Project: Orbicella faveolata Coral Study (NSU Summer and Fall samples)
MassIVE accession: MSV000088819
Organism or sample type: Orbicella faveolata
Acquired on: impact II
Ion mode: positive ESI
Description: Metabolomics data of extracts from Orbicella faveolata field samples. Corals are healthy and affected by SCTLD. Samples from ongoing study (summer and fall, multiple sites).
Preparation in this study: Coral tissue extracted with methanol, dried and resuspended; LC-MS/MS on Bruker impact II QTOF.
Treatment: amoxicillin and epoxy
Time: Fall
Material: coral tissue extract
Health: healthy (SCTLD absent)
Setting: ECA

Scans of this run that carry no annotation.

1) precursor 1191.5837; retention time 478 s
155.0924	11
277.1180	8
362.2079	5
382.1880	5
399.2139	59
1191.5811	100

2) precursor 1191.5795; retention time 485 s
155.0925	13
277.1188	9
382.1881	5
399.2135	61
1191.5835	100

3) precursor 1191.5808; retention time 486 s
155.0925	11
382.1866	5
399.2139	50
1191.5823	100

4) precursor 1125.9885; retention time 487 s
86.0961	65
136.0752	100
185.1645	34
213.1595	36
215.1390	12
284.1252	5
326.2429	12
1122.2351	6

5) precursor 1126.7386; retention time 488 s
86.0961	31
136.0755	46
185.1648	14
213.1598	16
215.1389	8
326.2432	8
1122.2408	2
1126.7412	100

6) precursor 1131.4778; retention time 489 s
86.0961	100
136.0754	96
185.1642	91
213.1593	82
326.2429	21
1126.7399	17
1127.7408	79

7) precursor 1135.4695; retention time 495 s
86.0961	42
136.0754	34
185.1643	44
213.1594	32
326.2434	8
1132.2341	100

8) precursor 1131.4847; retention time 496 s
86.0961	100
136.0754	75
185.1645	63
213.1596	48
215.1386	11
284.1235	5
326.2429	10
1126.9956	9
1127.7407	31

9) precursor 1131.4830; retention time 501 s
86.0961	100
136.0755	93
185.1644	86
213.1598	66
326.2437	21
1126.7429	11
1127.7433	50

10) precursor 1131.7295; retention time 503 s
86.0961	100
136.0754	77
185.1646	83
326.2406	13
1126.4943	21
1127.9912	40

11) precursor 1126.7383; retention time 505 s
86.0964	33
136.0755	45
185.1642	15
213.1592	16
215.1389	5
1126.7406	100

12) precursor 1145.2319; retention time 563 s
70.0650	5
152.0699	5
226.1194	5
277.1178	38
390.2028	13
474.1873	84
616.2994	14
1145.2327	100

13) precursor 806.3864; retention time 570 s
86.0961	22
277.1176	21
797.3756	10
806.3843	100

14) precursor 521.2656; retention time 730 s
120.9662	7
184.0733	100
479.1880	14

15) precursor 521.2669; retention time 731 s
86.0964	6
120.9658	7
184.0733	100
479.1871	14

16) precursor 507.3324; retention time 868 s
86.0963	12
104.1068	100
124.9996	12
184.0731	39

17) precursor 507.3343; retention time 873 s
86.0962	11
104.1067	100
124.9995	11
184.0730	40

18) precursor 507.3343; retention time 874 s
86.0959	12
104.1066	100
124.9993	12
184.0728	38

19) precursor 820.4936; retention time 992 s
184.0727	100
277.1797	21
341.3054	4
617.4766	9
820.4946	19

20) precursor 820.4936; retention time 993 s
184.0728	100
277.1794	24
617.4766	10
818.5968	4
820.4941	18

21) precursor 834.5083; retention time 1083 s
184.0730	100
249.1849	14
277.1792	58
617.4778	8
649.5032	7
802.4813	8
832.5765	6
834.5085	29

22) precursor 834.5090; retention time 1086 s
137.0596	19
184.0729	72
203.1792	5
249.1846	19
277.1792	100
617.4754	13
649.5025	12
802.4831	12
834.5090	46

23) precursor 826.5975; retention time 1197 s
104.1071	16
184.0733	100
823.6374	8
824.6464	9
826.6002	27

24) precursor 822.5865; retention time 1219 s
104.1069	68
132.1022	22
184.0735	100
820.5732	5
822.5867	65

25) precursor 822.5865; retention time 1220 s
104.1069	86
132.1019	28
184.0733	100
820.5744	5
822.5859	96

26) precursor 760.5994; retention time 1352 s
101.0715	5
184.0736	100
236.1501	14
498.3810	18
760.6050	51

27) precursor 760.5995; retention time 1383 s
85.0282	5
184.0735	100
236.1492	23
522.3792	16
760.6060	77

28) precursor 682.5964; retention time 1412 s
85.0282	95
97.1014	5
132.1021	16
144.1016	11
682.5969	100

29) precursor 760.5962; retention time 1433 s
184.0737	100
196.0736	12
760.5911	24

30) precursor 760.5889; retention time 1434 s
184.0735	100
196.0735	12
760.5956	23
